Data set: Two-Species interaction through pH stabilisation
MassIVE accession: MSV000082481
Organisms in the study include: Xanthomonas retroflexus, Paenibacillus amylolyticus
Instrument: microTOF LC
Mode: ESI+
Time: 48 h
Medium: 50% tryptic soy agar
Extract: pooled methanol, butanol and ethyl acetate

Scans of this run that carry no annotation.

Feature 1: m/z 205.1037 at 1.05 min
118.070:100 143.077:67 146.065:52 115.060:50 144.084:35 117.064:32 142.070:30 132.085:23 130.070:22 170.065:19 188.074:10 91.057:10 119.074:9 159.096:9 116.062:8 131.075:6 147.067:5

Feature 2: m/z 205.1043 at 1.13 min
118.071:100 143.077:68 115.060:47 146.065:45 144.085:33 117.064:29 130.069:27 142.071:25 132.085:22 170.065:20 91.058:11 159.096:10 119.074:9 188.076:7 116.061:5 147.068:5 131.074:4

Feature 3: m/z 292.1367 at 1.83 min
188.076:100 146.064:62 189.079:19 159.096:17 170.064:17 118.070:14 144.083:12 130.070:11 136.081:9 147.067:9 132.085:7 142.069:5 143.077:5 91.058:4

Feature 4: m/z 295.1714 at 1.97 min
136.081:100 119.055:55 91.059:49 137.083:17 120.080:12 107.056:5

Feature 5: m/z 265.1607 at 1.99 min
120.086:100 103.058:12 121.090:11 166.089:4

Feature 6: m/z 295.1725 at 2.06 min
136.080:100 119.054:45 91.058:30 137.084:13 118.071:8 107.054:6

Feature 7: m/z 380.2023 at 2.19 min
272.139:100 315.181:54 375.183:32 255.115:19 183.131:16 130.055:15 213.094:15 227.118:13 200.156:13 273.141:13 316.182:8 358.159:6 147.081:6 112.092:6 376.189:5 195.083:4

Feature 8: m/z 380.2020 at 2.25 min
272.139:100 315.182:53 375.183:34 255.116:24 213.091:17 227.117:14 130.057:14 273.142:13 183.132:11 200.154:10 358.156:8 376.187:7 316.183:7 112.092:6 120.086:5 256.119:5

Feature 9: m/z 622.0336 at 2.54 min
622.032:100 540.010:16 477.990:6 558.017:6 475.996:5 393.973:5 455.989:5 331.958:4 413.981:3 269.942:2 415.977:2 289.946:2 287.951:2 351.964:2 541.009:2 291.945:2 171.082:2 329.967:2 226.130:2 183.154:2 189.089:2 245.940:2 373.973:1 457.989:1 147.081:1 143.087:1 478.984:1 309.954:1

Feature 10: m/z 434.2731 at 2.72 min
244.134:100 147.082:34 129.108:28 216.138:25 315.206:22 297.197:22 256.171:21 227.109:20 245.135:17 353.221:17 369.254:16 412.258:16 270.182:15 130.054:15 428.287:15 254.154:14 263.142:14 217.139:13 120.085:12 210.163:11 211.149:10 253.159:9 313.193:8 110.076:8 247.113:8 141.106:8 226.128:7 316.211:7

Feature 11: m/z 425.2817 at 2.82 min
211.149:100 169.138:51 197.134:47 183.154:42 215.143:13 212.152:12 310.217:11 116.076:10 312.198:8 198.136:7 184.156:7 170.141:7

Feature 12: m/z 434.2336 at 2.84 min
110.076:100 263.142:99 129.109:58 226.124:44 176.123:39 251.155:29 355.165:26 207.156:25 244.137:23 351.250:22 221.144:19 337.156:19 166.070:18 217.137:18 223.160:18 234.130:18 120.085:17 235.127:17 289.165:17 264.143:15 382.190:11 181.067:10 173.131:10 364.176:10 169.104:10 245.134:10 177.125:10 227.078:9

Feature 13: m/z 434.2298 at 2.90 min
263.143:100 110.077:76 129.107:57 176.122:32 251.155:30 226.124:28 355.166:24 234.130:19 337.156:19 235.126:18 207.151:17 264.146:16 244.135:14 302.153:13 217.137:13 221.144:13 289.163:12 224.176:11 223.156:11 351.251:11 382.191:10 120.086:10 173.131:9 209.088:9 364.179:9 166.072:8 233.147:7 181.065:7

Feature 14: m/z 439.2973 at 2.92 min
229.159:100 326.211:56 211.149:15 183.154:13 327.212:12 230.162:12

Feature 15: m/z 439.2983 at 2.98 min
229.160:100 326.212:53 211.150:29 183.154:22 230.162:10 327.214:10

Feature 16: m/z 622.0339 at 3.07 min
622.031:100 540.009:19 477.992:8 558.017:6 393.972:5 331.960:4 475.993:4 455.987:4 415.978:3 413.978:2 351.962:2 290.937:2 289.948:2 541.010:2 226.125:2 120.084:2 197.133:2 269.946:2 280.173:2 245.942:2 171.084:2 263.140:2 287.954:2 329.962:1 229.155:1 244.135:1 457.980:1 395.970:1

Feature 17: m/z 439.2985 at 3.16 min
211.150:100 183.154:71 229.159:37 212.153:12 326.210:12 116.076:10 184.157:10 324.230:7 230.162:4

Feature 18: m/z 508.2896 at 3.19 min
229.159:100 136.081:34 337.226:33 244.169:33 155.086:22 217.138:22 230.161:14 365.220:13 183.154:12 249.164:12 252.137:11 261.129:7 226.157:6 338.227:6 233.131:6 120.085:6 137.085:6 119.053:5 240.176:4 129.107:4 127.093:4

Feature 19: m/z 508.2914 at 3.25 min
337.226:100 244.170:88 217.138:58 155.086:51 365.219:49 136.080:45 252.137:40 183.154:33 233.132:32 338.229:23 240.175:20 261.128:19 229.159:15 226.157:14 147.117:12 127.090:12 120.086:12 245.141:12 304.697:12 218.140:11 366.223:9 484.293:8 399.204:8 234.136:7 224.142:7 211.147:7 253.143:6 184.157:6

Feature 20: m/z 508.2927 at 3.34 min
337.227:100 244.171:95 217.138:64 365.221:50 155.086:47 252.138:40 136.080:37 183.154:30 233.133:26 338.230:20 240.173:17 261.128:16 120.087:16 304.696:16 226.156:15 147.118:13 484.292:13 245.141:13 218.140:9 127.092:9 366.226:8 399.207:7 268.169:7 253.142:6 302.161:6 119.054:6 129.107:6 130.092:5

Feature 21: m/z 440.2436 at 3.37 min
229.158:100 326.210:41 211.149:27 183.153:20 120.085:14 230.155:12 315.185:11 327.211:10 129.106:8 136.083:8 197.130:8 272.139:7 128.109:6 98.064:6 375.181:6 263.143:5 342.228:5

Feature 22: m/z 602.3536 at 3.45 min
279.139:100 211.149:44 226.155:20 227.106:18 183.154:16 245.134:16 197.132:14 217.139:13 280.142:13 116.075:11 136.081:10 229.147:9 242.150:9 129.108:8 120.085:8 155.089:8 212.147:7 339.208:7 376.174:7 326.182:7 324.228:7 169.137:7 181.104:6 233.132:6 201.113:6 365.216:6 261.132:5 342.184:5

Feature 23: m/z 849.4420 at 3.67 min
341.185:100 244.134:42 342.188:20 474.209:17 684.345:11 245.135:8 488.253:6 530.787:6 147.082:4

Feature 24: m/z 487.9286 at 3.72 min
226.159:100 116.076:69 217.137:66 129.108:59 227.107:57 169.137:44 240.140:40 245.131:37 136.081:30 120.085:28 326.175:26 389.201:26 241.129:24 371.195:23 361.222:22 258.148:22 197.134:21 181.130:21 213.128:19 228.110:16 115.091:16 195.115:16 486.242:15 254.156:14 233.109:14 354.153:14 355.198:14 376.173:13

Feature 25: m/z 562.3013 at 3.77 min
263.143:100 226.158:44 120.085:26 326.174:24 217.137:22 536.286:17 373.225:16 129.108:15 264.146:15 169.139:14 389.219:13 197.133:12 209.096:12 245.132:12 303.176:12 136.081:8 261.129:7 518.268:7 181.105:7 274.159:6 355.215:6 537.294:6 292.171:6 508.290:6 466.236:6 360.199:5 244.143:5 489.242:5

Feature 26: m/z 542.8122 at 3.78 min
263.143:100 360.195:59 197.133:32 230.119:31 296.201:29 264.146:16 361.198:14 169.138:14 298.178:14 331.167:13 397.244:8 119.087:7 195.086:7 297.205:5 199.113:5 212.109:5 213.098:4 385.205:4 527.281:4 280.170:4

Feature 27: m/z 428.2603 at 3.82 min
298.181:100 397.246:46 197.133:45 199.113:38 296.201:37 263.142:35 171.119:21 169.138:21 280.170:15 369.252:14 299.181:14 398.250:11 198.135:7 395.264:7 279.171:6 264.146:6 360.197:6 236.146:5 297.206:5 120.087:5 268.207:5 370.254:5 234.162:4 379.238:4 300.193:4 172.121:4

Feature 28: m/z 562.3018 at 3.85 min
263.143:100 226.158:41 120.085:26 536.284:20 217.137:14 326.173:14 245.131:13 389.221:13 169.133:12 373.223:12 129.106:12 303.178:11 489.234:10 197.133:10 264.147:10 209.096:10 261.126:9 537.292:9 181.106:8 355.218:7 327.173:7 262.149:6 254.151:6 518.275:5 244.148:5 229.152:5 352.709:5 508.291:5

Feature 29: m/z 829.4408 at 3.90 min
341.185:100 244.134:42 434.204:25 226.125:22 342.189:20 323.176:12 673.339:11 526.269:11 406.211:10 209.096:10 395.230:10 531.255:7 245.135:6 436.253:6 645.346:6 435.208:6 296.164:5 115.092:5 198.126:5 181.100:5 674.341:4 147.081:4 278.153:4 527.273:4

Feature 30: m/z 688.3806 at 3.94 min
338.138:100 169.137:93 409.211:63 437.205:62 197.131:28 155.086:20 438.206:18 241.086:16 339.140:16 255.103:14 116.077:13 573.313:11 410.237:11 263.142:11 217.137:10 310.208:9 302.154:8 385.223:8 360.197:8 353.228:7 336.209:7 245.134:7 170.141:7 574.324:7 251.154:7 550.286:6 367.238:6 229.151:6

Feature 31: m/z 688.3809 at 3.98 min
338.136:100 169.138:57 409.211:54 437.203:46 197.133:20 241.083:17 155.088:14 245.133:11 438.204:11 385.223:11 410.223:10 217.133:10 170.139:10 339.140:9 263.139:8 116.078:8 254.155:8 127.090:8 393.227:7 367.233:7 683.392:7 337.221:7 171.082:6 336.201:6 296.168:6 353.231:6 302.158:6 255.106:6

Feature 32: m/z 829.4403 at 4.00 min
341.185:100 244.133:47 226.123:27 434.205:24 342.188:17 406.209:12 673.334:12 526.268:11 323.176:10 209.096:10 395.231:9 115.092:9 645.341:9 198.127:8 245.133:7 531.257:7 435.208:6 296.164:6 367.236:5 436.253:5 278.152:5 181.100:4 377.220:4 674.342:4 263.140:4

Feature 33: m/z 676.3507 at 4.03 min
263.142:100 226.160:28 217.137:16 264.146:14 376.170:13 181.103:11 326.175:10 245.133:8 389.217:8 120.086:8 209.096:8 229.111:7 201.110:7 166.089:6 169.138:6 129.108:6 197.134:5 104.058:5 358.163:5 360.190:4 489.232:4 371.212:4

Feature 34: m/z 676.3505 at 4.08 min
263.142:100 226.158:25 376.169:15 217.137:13 389.217:13 264.145:11 245.131:10 326.175:8 166.090:8 209.094:8 120.086:8 229.105:7 197.133:7 129.107:6 201.112:6 181.102:6 360.188:5 585.342:4 104.056:4 169.138:4

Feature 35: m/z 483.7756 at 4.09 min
263.143:100 296.201:75 197.133:67 169.138:52 360.194:38 395.267:26 409.210:25 310.144:24 381.215:22 264.144:17 294.187:16 292.132:15 393.251:14 367.274:11 140.075:11 297.202:10 184.143:10 361.197:9 198.137:9 396.272:8 382.216:7 185.097:7 266.120:6 365.256:5 410.214:5 170.141:5 268.208:5 171.153:5

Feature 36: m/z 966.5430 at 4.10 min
360.196:100 263.143:23 508.276:19 361.197:18 409.210:17 381.217:7 480.282:5 509.279:4

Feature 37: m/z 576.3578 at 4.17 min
404.727:100 390.732:86 342.204:69 405.231:39 391.234:37 231.174:35 410.251:29 331.196:24 356.201:24 183.153:22 155.086:22 211.147:21 447.274:17 127.092:16 342.710:15 391.731:15 376.229:15 317.202:15 467.274:14 313.697:13 254.158:13 240.164:12 283.168:11 405.730:10 327.694:10 331.697:10 447.774:10 356.706:9

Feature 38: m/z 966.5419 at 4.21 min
360.194:100 361.197:25 409.208:23 263.141:18 508.280:18 310.140:7 410.213:7 169.136:7 264.145:7 381.214:6 509.281:6 459.255:5 480.274:4

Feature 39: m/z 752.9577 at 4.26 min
360.195:100 263.143:59 361.199:19 264.146:9 211.149:5

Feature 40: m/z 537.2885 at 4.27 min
263.142:100 226.159:48 129.107:36 217.138:28 245.134:26 169.137:25 389.197:22 326.174:22 240.140:20 120.085:19 264.146:17 136.080:13 371.190:11 213.128:10 376.170:10 197.134:10 360.191:9 166.089:9 258.147:9 241.122:9 355.199:8 254.151:8 215.126:8 372.177:8 313.189:8 354.155:8 320.165:7 247.147:7

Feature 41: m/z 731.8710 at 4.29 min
263.142:100 226.158:36 264.146:17 217.138:16 326.174:10 340.136:9 389.221:7 245.128:7 209.096:7 197.133:5 714.385:5 129.107:5 227.161:4

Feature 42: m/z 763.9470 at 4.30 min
360.192:100 263.142:47 361.195:26 707.394:15 211.149:13 707.894:11 183.152:9 264.144:7 308.200:6 382.174:6 708.398:4 527.798:4

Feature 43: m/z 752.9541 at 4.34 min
360.195:100 263.142:50 361.197:19 264.145:7 308.200:4 211.148:4

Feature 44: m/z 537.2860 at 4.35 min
263.143:100 226.159:43 129.107:29 217.137:24 245.134:24 169.137:18 389.196:18 240.139:17 264.149:16 326.174:15 197.132:14 120.086:14 258.149:10 136.081:9 227.157:9 361.218:8 376.174:8 371.190:7 213.126:7 209.097:7 241.123:7 320.167:7 215.126:7 372.171:7 502.264:6 360.195:6 166.091:6 229.111:5

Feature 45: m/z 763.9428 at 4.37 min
360.194:100 263.143:38 361.197:18 707.397:17 211.149:12 183.153:11 707.896:9 264.147:6 308.199:6 708.396:5 382.174:5

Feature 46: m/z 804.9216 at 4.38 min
263.143:100 264.147:23 226.160:16 389.192:14 360.195:13 326.175:9 240.139:8 129.107:8 166.091:8 197.135:7 392.184:7 209.098:7 258.150:6 633.322:6 217.140:6 361.203:6 169.139:5 376.173:5 374.173:5 371.190:5 245.134:5 714.390:5

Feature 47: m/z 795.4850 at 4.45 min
231.174:100 280.168:84 211.147:68 326.174:59 209.096:54 199.111:51 393.249:48 227.108:45 308.164:45 441.308:42 183.154:41 439.258:40 421.245:39 169.137:33 197.132:32 324.231:28 310.215:24 478.264:24 181.102:23 566.321:18 496.275:17 461.270:17 394.251:17 552.324:16 623.862:14 411.260:14 281.173:14 444.258:14

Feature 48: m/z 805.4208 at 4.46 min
263.143:100 389.189:22 226.159:19 264.145:17 326.176:10 166.090:10 209.096:8 360.196:8 217.138:8 240.141:8 197.136:7 374.177:7 633.318:7 169.138:7 258.152:7 129.107:7 215.129:6 372.163:5 181.108:5 355.197:5 371.185:5 245.134:5 241.124:4

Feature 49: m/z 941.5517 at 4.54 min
292.132:100 421.174:70 441.309:28 136.081:27 181.102:24 169.137:18 231.173:17 275.108:16 422.174:15 258.111:15 197.133:13 211.150:13 730.374:12 293.134:12 324.230:12 310.215:10 183.153:9 326.179:8 615.875:8 616.369:7 404.145:7 264.137:7 617.294:6 442.309:6 559.332:6 437.208:6 618.288:5 731.439:5

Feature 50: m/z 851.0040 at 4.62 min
437.204:100 338.138:64 409.210:62 169.138:58 231.175:51 211.148:33 441.308:27 550.286:23 183.153:21 438.206:21 324.231:19 197.132:17 410.218:14 339.141:10 607.307:9 461.270:9 615.872:9 711.393:8 510.804:7 517.812:7 683.396:7 551.290:7 310.213:7 367.237:6 442.311:6 170.141:6 559.330:6 496.810:6

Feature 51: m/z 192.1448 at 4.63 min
91.058:100 119.054:92 109.069:12 120.059:11 192.141:9 118.070:8 92.062:5
